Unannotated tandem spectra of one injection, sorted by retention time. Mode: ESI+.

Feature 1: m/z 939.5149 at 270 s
mz,intensity
939.511,999
215.127,53
937.559,44
935.551,38
936.578,34
937.507,28
259.165,25
329.135,19
228.158,18
429.314,16
924.495,16
315.154,15
485.175,15
927.528,15
222.062,15
433.704,15
669.313,15
853.860,15

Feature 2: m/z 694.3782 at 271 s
mz,intensity
694.379,999
692.392,417
691.390,283
215.124,270
691.887,249
133.087,241
347.203,174
245.138,149
216.132,128
355.246,128
201.111,121
351.210,121
678.403,113
493.280,111
199.131,107
683.908,105
226.081,101
261.087,101

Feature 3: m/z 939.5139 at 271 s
mz,intensity
939.513,999
935.550,86
937.559,60
936.565,47
936.505,43
215.124,41
935.601,41
622.041,30
935.486,29
531.288,26
163.108,25
216.124,24
261.129,22
199.137,21
866.526,21
918.047,20
498.299,20
519.309,20

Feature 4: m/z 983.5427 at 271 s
mz,intensity
983.538,999
215.127,64
981.555,60
979.580,51
795.448,30
582.213,28
980.064,28
304.192,25
981.490,23
189.049,22
303.179,21
117.058,20
234.109,20
969.198,20
216.132,19
396.215,19
478.198,19
280.093,18

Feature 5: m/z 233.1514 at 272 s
mz,intensity
233.151,999
82.979,96
150.029,88
133.107,85
204.108,85
176.068,75
206.026,75
148.081,69
116.060,67
174.136,67
200.104,67
191.068,59
140.061,56
175.073,56
177.022,56
177.125,53
203.053,53
163.028,45

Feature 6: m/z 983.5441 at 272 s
mz,intensity
983.540,999
979.583,64
215.127,53
981.566,39
980.591,32
259.152,28
216.132,23
304.140,20
795.431,20
260.157,17
980.890,17
197.118,16
303.176,16
478.288,15
504.324,15
226.115,14
311.139,14
614.250,14

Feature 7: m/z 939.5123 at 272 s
mz,intensity
939.508,999
937.540,87
936.517,69
935.605,66
936.545,62
215.123,59
937.466,52
455.203,40
935.488,38
935.552,36
225.117,34
751.417,33
425.263,30
732.362,29
937.401,29
470.712,28
606.354,28
397.654,28

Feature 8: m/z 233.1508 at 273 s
mz,intensity
233.150,999
220.114,94
186.052,82
216.125,70
185.049,67
124.047,65
180.104,65
127.113,55

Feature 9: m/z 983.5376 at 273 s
mz,intensity
983.542,999
215.130,80
979.585,76
981.588,53
981.527,50
133.085,36
980.595,36
979.518,34
841.367,29
369.185,26
329.210,25
476.163,25
303.178,24
557.273,22
216.123,22
371.161,21
259.147,20
775.713,20

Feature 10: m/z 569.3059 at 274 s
mz,intensity
569.304,999
215.129,292
567.312,215
566.297,184
566.795,144
566.376,103
549.308,100
549.810,91
133.085,90
89.057,64
567.365,64
199.130,53
540.809,53
171.141,50
464.267,49
189.116,43
540.310,43
201.113,39

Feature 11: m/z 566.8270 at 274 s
mz,intensity
215.127,999
563.366,555
564.381,355
565.324,306
89.057,123
303.180,102
157.120,100
556.847,96
564.311,92
199.131,91
177.111,84
259.156,80
261.135,80
269.188,78
483.762,78
563.303,78
97.097,76
189.115,76

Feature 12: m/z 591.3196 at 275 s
mz,intensity
591.315,999
215.127,701
589.326,221
588.816,184
189.113,141
571.315,97
588.305,97
303.182,75
199.135,63
216.132,58
387.203,57
496.269,57
133.085,49
487.278,49
121.070,47
221.145,47
125.095,44
497.278,43

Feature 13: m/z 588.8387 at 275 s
mz,intensity
215.126,999
587.338,297
588.830,216
189.110,166
571.821,146
199.131,143
571.335,127
89.061,114
486.268,112
259.152,110
133.087,104
505.273,103
171.105,101
101.063,95
251.138,91
233.107,83
277.146,83
586.049,81

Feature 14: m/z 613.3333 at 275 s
mz,intensity
613.331,999
215.127,572
611.345,278
610.322,223
610.845,207
133.085,134
216.132,126
303.181,110
189.111,84
593.343,72
125.097,71
199.129,70
594.339,65
121.077,62
508.793,62
97.100,58
254.138,51
593.835,51

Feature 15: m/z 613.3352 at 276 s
mz,intensity
613.329,999
215.127,625
611.345,220
610.321,175
610.836,164
133.085,113
189.112,84
216.130,81
221.134,61
593.835,58
611.828,56
259.149,53
89.063,49
125.092,48
593.333,46
508.287,43
609.827,36
347.208,33

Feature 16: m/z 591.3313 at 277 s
mz,intensity
215.127,999
588.313,305
589.348,300
589.319,257
133.083,186
216.130,157
171.102,144
588.815,128
391.230,123
303.176,121
121.073,116
125.095,114
97.100,104
177.110,103
587.828,99
588.375,99
215.075,94
87.049,90

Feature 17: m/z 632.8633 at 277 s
mz,intensity
215.127,999
133.083,171
347.206,160
530.301,142
216.130,135
189.109,113
631.337,109
125.095,96
171.135,94
189.042,90
177.112,89
630.362,87
629.354,84
251.131,83
89.060,79
541.323,72
630.452,70
367.178,65

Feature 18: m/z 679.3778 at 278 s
mz,intensity
679.368,999
215.128,483
677.393,284
676.884,254
676.367,158
89.059,107
133.084,81
199.132,72
197.116,66
659.372,65
279.147,64
668.376,57
667.880,54
251.078,53
189.112,51
303.179,48
345.210,48
259.153,47

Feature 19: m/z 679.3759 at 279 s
mz,intensity
679.368,999
215.126,797
676.890,336
677.397,298
676.358,200
216.131,103
89.060,99
133.085,91
668.377,91
199.125,61
189.115,55
659.372,52
659.879,51
221.144,50
303.181,50
197.122,43
659.437,41
171.135,40

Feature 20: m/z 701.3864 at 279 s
mz,intensity
701.383,999
215.127,428
699.404,230
698.909,229
698.372,131
699.339,102
133.089,90
303.181,76
216.124,74
177.111,73
690.396,61
259.151,54
171.137,53
681.486,41
470.275,39
347.216,38
697.873,38
607.350,37

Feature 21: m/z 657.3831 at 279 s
mz,intensity
215.127,999
655.358,500
654.344,282
654.858,269
97.101,221
259.154,194
216.131,179
89.059,153
166.089,137
133.084,135
643.866,118
177.110,116
333.179,101
349.201,97
655.842,95
350.220,93
197.116,90
229.140,90

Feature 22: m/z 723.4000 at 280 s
mz,intensity
723.400,999
215.125,580
721.420,563
720.922,401
720.382,234
133.085,166
121.075,131
199.129,124
720.879,120
89.059,104
347.202,100
216.132,97
720.480,89
184.077,85
719.396,81
703.432,77
207.064,74
171.137,69

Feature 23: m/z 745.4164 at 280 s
mz,intensity
745.408,999
215.126,717
743.427,557
742.939,215
683.399,127
742.416,111
175.098,104
89.059,100
241.097,100
729.400,96
127.046,94
415.227,92
701.388,88
357.167,86
132.056,85
459.258,85
441.280,83
109.099,79

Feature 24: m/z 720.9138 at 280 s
mz,intensity
215.127,999
720.922,411
717.410,246
718.368,142
99.045,136
184.075,125
217.122,125
133.086,121
303.177,121
227.127,103
505.938,101
89.059,99
121.077,97
177.106,92
273.148,92
718.940,92
201.112,90
273.172,90

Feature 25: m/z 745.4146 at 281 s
mz,intensity
745.408,999
742.923,592
743.425,583
215.128,501
742.406,211
743.897,136
725.376,127
259.153,123
433.264,123
429.242,118
523.308,116
537.287,103
133.080,99
741.455,99
125.100,97
145.090,97
708.915,93
201.112,86

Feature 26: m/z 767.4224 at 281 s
mz,intensity
215.125,999
767.428,855
765.444,775
764.933,627
764.424,527
764.511,428
89.060,416
765.399,388
121.077,232
199.125,200
387.210,200
765.745,200
185.115,192
251.125,192
763.442,180
763.934,180
347.217,176
612.799,160

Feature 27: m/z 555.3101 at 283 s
mz,intensity
555.313,999
553.332,226
552.300,118
89.060,103
249.148,96
552.634,77
552.790,76
215.127,72
245.138,72
529.786,68
200.137,67
411.230,67
399.259,65
539.373,65
307.229,62
396.206,62
553.790,62
189.116,60

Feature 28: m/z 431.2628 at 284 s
mz,intensity
431.260,999
429.248,39
135.116,29
429.159,29
251.043,28
151.114,25
315.157,25
163.076,23
345.698,23
123.058,22
173.124,22
225.123,22
261.040,22
95.086,21
205.116,21
409.004,21
99.080,20
207.092,20

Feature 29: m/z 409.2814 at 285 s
mz,intensity
171.137,999
257.041,173
137.097,152
407.250,138
407.216,131
107.087,126
172.139,110
239.186,96
407.359,96
162.134,91
177.115,89
399.208,86
238.108,84
249.151,72
332.140,70
346.127,70
86.039,68
274.176,68

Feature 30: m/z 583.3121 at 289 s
mz,intensity
583.313,999
581.337,121
171.139,91
133.085,90
215.127,79
580.348,76
581.292,62
580.311,55
580.812,54
395.197,52
125.097,43
322.248,34
211.090,33
396.205,31
199.129,30
277.123,29
227.131,28
251.145,28

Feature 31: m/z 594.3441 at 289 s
mz,intensity
594.339,999
171.137,735
591.346,694
592.346,351
215.129,348
133.082,266
591.828,261
89.061,225
177.110,182
199.133,161
99.042,159
159.117,141
214.120,141
481.266,123
583.313,120
175.098,118
123.042,115
277.096,113

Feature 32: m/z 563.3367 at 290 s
mz,intensity
563.343,999
561.334,256
543.315,219
525.310,156
373.221,156
561.810,92
227.125,86
355.205,84
171.138,83
387.241,82
215.126,67
401.219,55
370.225,54
369.229,53
199.135,50
171.101,49
213.112,49
560.302,47

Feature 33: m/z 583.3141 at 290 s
mz,intensity
583.310,999
171.137,464
581.328,414
199.131,126
580.347,112
558.008,105
395.203,100
215.128,81
143.105,66
411.205,66
130.016,63
292.203,63
576.319,62
202.100,60
563.820,58
85.071,57
216.137,54
581.260,54

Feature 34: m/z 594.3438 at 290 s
mz,intensity
594.341,999
591.326,408
171.139,380
591.835,349
592.332,276
215.126,233
133.085,160
87.042,156
209.081,142
407.198,138
409.211,138
227.131,128
99.043,108
151.070,108
379.189,104
121.100,102
435.202,102
557.315,100

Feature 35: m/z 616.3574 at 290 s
mz,intensity
616.355,999
171.138,749
614.354,699
613.855,679
215.129,677
613.337,619
558.015,594
540.005,566
246.920,553
413.979,424
331.954,405
289.940,382
227.127,332
373.963,332
393.975,310
247.933,307
245.935,297
133.081,291

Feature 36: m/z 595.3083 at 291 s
mz,intensity
595.314,999
215.127,450
593.333,396
593.279,257
171.141,234
125.093,162
133.083,153
385.212,100
79.055,99
117.090,95
396.206,95
407.204,95
307.183,93
303.082,91
173.121,89
592.349,87
131.068,84
592.306,84

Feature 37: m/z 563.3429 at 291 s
mz,intensity
563.343,999
561.338,445
560.310,119
387.235,102
543.317,98
377.224,78
215.126,60
189.115,57
373.224,56
125.094,54
525.302,52
355.215,45
103.036,44
133.085,44
151.112,44
560.840,44
520.304,41
239.147,41

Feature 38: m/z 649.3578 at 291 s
mz,intensity
649.363,999
215.127,523
647.349,422
646.436,351
171.137,314
646.371,306
133.085,273
647.401,225
89.058,197
629.431,177
199.132,149
97.098,144
211.146,124
311.310,119
333.177,119
227.130,111
626.340,109
630.391,109

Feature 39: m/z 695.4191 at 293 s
mz,intensity
695.421,999
693.394,530
693.886,210
692.879,186
215.125,159
171.138,151
692.393,151
675.163,118
691.893,101
201.110,96
692.335,96
645.958,95
281.140,88
147.118,87
153.089,84
199.133,82
359.198,80
424.217,80

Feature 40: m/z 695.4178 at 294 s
mz,intensity
695.417,999
693.385,731
692.361,254
323.255,238
693.905,232
692.919,223
692.412,213
133.084,207
692.464,191
691.374,152
199.129,145
169.117,129
171.143,127
197.116,125
668.401,114
213.148,109
464.239,102
181.122,100

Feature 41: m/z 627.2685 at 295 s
mz,intensity
624.034,999
627.270,913
625.342,391
624.375,265
215.126,262
453.173,200
457.182,195
213.050,173
133.086,171
259.149,168
227.121,163
439.172,163
263.081,161
624.320,153
341.104,151
623.018,151
213.147,146
427.233,141

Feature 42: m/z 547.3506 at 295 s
mz,intensity
547.356,999
529.340,452
545.343,400
387.237,389
359.247,339
125.097,246
189.117,192
530.336,186
245.138,159
369.234,150
135.115,145
217.141,132
511.326,127
228.130,116
227.124,107
388.238,107
405.311,96
340.251,92

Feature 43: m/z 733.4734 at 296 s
mz,intensity
733.466,999
730.412,332
731.402,310
730.525,263
731.458,181
215.124,149
729.924,149
730.928,139
238.154,136
307.146,126
227.123,124
638.742,119
539.262,112
171.138,109
351.219,109
187.089,99
231.060,92
313.146,92

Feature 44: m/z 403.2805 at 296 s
mz,intensity
403.283,999
401.224,331
401.255,241
346.243,183
124.082,124
106.048,121
302.154,121
260.120,117
345.236,114
93.070,103
213.141,103
101.094,100
94.072,96
369.215,96
147.064,93
187.077,93
277.096,93
361.178,93

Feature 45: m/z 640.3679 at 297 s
mz,intensity
640.367,999
215.125,411
637.338,310
453.171,204
578.310,180
638.851,163
326.164,142
638.349,136
173.129,133
323.255,133
324.286,133
421.332,125
235.152,122
199.128,120
321.236,117
333.201,117
636.893,114
246.165,109

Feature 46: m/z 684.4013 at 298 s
mz,intensity
681.344,999
684.396,873
682.351,558
682.882,222
681.889,150
493.245,149
133.080,120
215.125,120
323.259,113
189.110,112
177.107,108
227.124,97
437.207,97
199.129,94
672.880,82
263.193,69
667.396,68
184.075,67

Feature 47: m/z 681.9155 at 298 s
mz,intensity
679.449,999
215.130,986
680.355,806
493.239,574
679.405,561
680.408,561
125.095,554
678.871,509
437.224,490
679.320,412
155.106,393
678.394,387
199.133,354
347.179,342
602.331,335
508.288,329
605.364,329
323.240,322

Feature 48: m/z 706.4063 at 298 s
mz,intensity
706.409,999
703.413,327
704.427,280
703.364,210
199.133,166
321.248,155
215.128,136
265.139,119
97.105,113
441.251,108
233.069,104
416.231,102
129.068,98
155.105,96
253.143,96
393.222,96
185.126,91
227.123,89

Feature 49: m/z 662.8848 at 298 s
mz,intensity
662.886,999
215.128,726
453.256,453
471.254,325
153.093,294
415.232,287
472.265,280
605.338,280
623.340,259
633.881,249
641.362,249
659.903,235
291.200,231
660.330,231
177.121,221
660.849,221
171.096,218
659.359,218

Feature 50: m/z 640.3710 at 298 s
mz,intensity
640.375,999
215.126,396
637.346,273
638.353,225
199.132,179
277.212,172
323.258,158
619.851,158
137.093,144
321.242,141
637.393,141
633.857,118
387.196,116
155.103,107
177.111,102
322.244,102
125.097,100
145.098,100

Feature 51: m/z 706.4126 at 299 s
mz,intensity
706.412,999
703.431,409
704.411,303
215.126,290
199.134,250
703.390,227
331.201,138
184.073,127
207.053,112
151.101,108
343.159,106
691.358,104
177.104,98
625.337,98
397.250,95
135.082,89
177.124,87
685.381,87

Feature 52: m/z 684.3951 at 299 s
mz,intensity
684.396,999
681.352,472
682.376,458
215.130,434
89.060,376
323.252,300
681.411,269
133.085,262
345.208,258
321.246,245
681.885,227
295.207,179
303.183,176
216.131,162
173.112,158
428.223,158
435.211,158
201.110,155

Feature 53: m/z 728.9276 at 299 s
mz,intensity
728.927,999
727.397,472
215.128,331
239.169,319
726.408,248
79.056,202
199.132,173
646.364,173
726.948,165
725.425,153
336.219,148
389.225,148
366.216,139
703.434,124
474.197,114
323.254,107
456.294,107
699.386,102

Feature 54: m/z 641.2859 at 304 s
mz,intensity
641.284,999
227.128,590
263.080,425
453.181,368
227.057,305
639.340,250
245.068,238
215.132,220
189.114,165
638.421,128
471.192,124
321.141,122
454.188,118
638.340,114
301.091,112
471.168,106
161.131,104
638.834,104

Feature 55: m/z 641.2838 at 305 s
mz,intensity
641.282,999
639.365,370
227.127,348
453.180,277
471.191,232
245.064,221
637.860,190
415.167,174
99.047,161
301.090,160
454.193,158
263.079,129
213.113,123
189.109,118
472.189,112
638.418,111
89.058,102
171.099,91

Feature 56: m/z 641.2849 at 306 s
mz,intensity
641.281,999
639.350,563
227.126,385
215.128,364
263.077,334
453.178,310
335.219,271
199.133,226
151.110,220
471.189,205
638.871,190
638.432,180
209.116,175
227.060,175
429.801,169
637.853,165
301.105,156
359.220,156

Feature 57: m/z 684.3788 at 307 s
mz,intensity
681.340,999
682.349,812
681.435,663
684.385,604
682.451,288
681.883,177
481.296,160
215.120,158
680.901,156
113.099,141
259.149,141
165.094,139
305.136,137
441.253,117
681.803,117
429.237,110
89.059,105
593.862,105

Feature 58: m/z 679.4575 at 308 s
mz,intensity
679.453,999
677.413,349
676.363,176
215.125,139
363.180,121
676.429,121
676.877,121
675.865,120
189.126,112
415.228,104
199.125,94
89.060,85
200.135,85
619.348,78
676.950,77
187.130,74
489.278,74
241.139,72

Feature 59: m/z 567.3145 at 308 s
mz,intensity
567.318,999
565.330,533
565.376,324
564.361,300
133.086,150
161.126,119
137.094,116
245.140,107
199.137,105
565.261,104
215.127,95
177.106,86
564.804,86
295.220,82
415.209,76
456.723,76
385.255,73
195.141,72

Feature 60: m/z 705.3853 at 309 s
mz,intensity
705.391,999
703.401,302
702.394,238
702.886,221
251.084,159
702.930,157
184.069,155
293.213,152
125.058,150
701.867,138
703.869,136
89.059,119
335.231,119
537.285,119
317.208,117
429.205,117
149.135,114
177.119,114

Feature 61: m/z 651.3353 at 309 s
mz,intensity
651.335,999
649.358,937
335.216,378
215.127,375
648.364,350
649.407,312
648.857,275
649.455,265
183.113,187
197.114,184
336.224,181
133.085,178
583.292,178
465.233,150
485.281,147
501.244,140
634.366,140
323.254,137

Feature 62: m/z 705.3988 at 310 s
mz,intensity
705.391,999
703.417,431
702.413,223
702.890,209
215.127,137
605.373,121
335.218,113
685.355,110
701.937,109
197.122,107
377.221,101
466.264,96
695.408,90
277.221,88
177.110,85
693.415,83
175.100,79
419.231,79

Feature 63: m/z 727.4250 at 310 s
mz,intensity
727.436,999
199.127,332
725.411,292
133.088,266
339.251,243
724.414,210
725.911,197
233.135,164
131.069,158
189.116,155
723.887,155
215.137,151
309.138,151
229.144,148
153.096,145
335.216,145
467.231,145
656.380,145

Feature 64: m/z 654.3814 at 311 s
mz,intensity
651.348,999
215.126,882
652.350,823
133.085,368
652.868,301
303.174,284
238.127,268
85.064,247
251.130,234
177.120,226
323.252,217
642.078,205
105.069,201
173.131,201
200.133,201
89.059,196
481.224,196
157.120,192

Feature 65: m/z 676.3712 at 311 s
mz,intensity
676.365,999
673.369,962
215.127,839
673.409,637
365.199,370
133.087,366
673.885,349
674.392,288
199.130,255
151.113,239
656.334,218
363.212,214
193.080,210
137.095,201
351.253,193
399.719,193
519.267,189
527.242,189

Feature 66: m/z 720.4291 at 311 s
mz,intensity
718.408,999
215.126,965
717.907,861
717.391,594
718.921,534
125.095,482
151.109,340
715.406,254
407.237,237
201.120,233
189.112,224
229.142,224
273.179,211
89.061,207
713.387,207
177.092,194
385.193,194
669.376,194

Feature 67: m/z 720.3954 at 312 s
mz,intensity
720.398,999
215.128,775
718.404,687
717.410,634
717.914,372
211.128,306
125.094,261
199.133,249
216.133,240
133.087,221
556.106,214
701.450,211
184.072,205
407.239,205
134.087,195
702.382,195
225.114,170
681.416,164

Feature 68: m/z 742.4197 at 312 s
mz,intensity
215.129,999
739.413,771
739.923,576
740.398,428
89.062,309
739.974,295
740.502,266
199.127,247
740.903,247
554.317,243
392.233,228
729.446,219
722.390,214
177.115,209
400.160,209
567.325,205
633.724,205
667.359,205

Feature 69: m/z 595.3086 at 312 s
mz,intensity
595.314,999
593.334,239
215.129,90
592.356,82
592.821,74
199.136,71
139.111,60
579.366,54
253.102,49
591.849,49
133.084,47
294.119,46
227.129,45
237.149,45
423.186,44
592.310,40
547.310,39
89.057,39

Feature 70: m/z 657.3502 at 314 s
mz,intensity
227.126,999
654.369,688
655.384,635
657.345,511
215.126,441
469.241,401
654.916,381
189.114,358
397.222,344
228.128,264
133.091,254
415.236,254
653.853,224
621.325,220
639.331,210
195.125,207
321.240,204
470.244,197

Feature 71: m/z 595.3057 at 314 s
mz,intensity
595.313,999
593.330,356
592.848,175
592.327,120
97.099,92
143.113,79
407.194,70
580.380,70
591.841,70
295.222,65
579.828,65
367.194,62
581.246,59
549.831,58
151.076,56
335.678,55
421.215,55
277.211,53

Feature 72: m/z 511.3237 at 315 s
mz,intensity
511.326,999
509.300,113
199.132,90
509.337,76
133.086,62
495.299,62
143.104,61
371.240,61
319.222,58
137.133,57
177.128,55
463.250,55
413.069,49
161.133,48
294.151,48
111.153,47
293.216,47
309.705,47

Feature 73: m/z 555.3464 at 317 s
mz,intensity
555.346,999
553.332,391
133.083,139
552.333,131
547.312,129
199.133,125
89.059,113
215.123,105
323.260,103
428.238,87
227.137,83
207.140,81
306.149,77
144.073,75
295.211,75
263.233,73
123.004,71
255.105,71

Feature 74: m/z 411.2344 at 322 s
mz,intensity
411.233,999
257.049,140
409.263,132
133.064,126
145.100,110
299.148,104
259.068,92
143.082,78
243.088,76
129.100,72
355.260,72
225.110,68
161.112,64
303.192,64
394.380,64
405.157,64
227.135,62
255.209,62
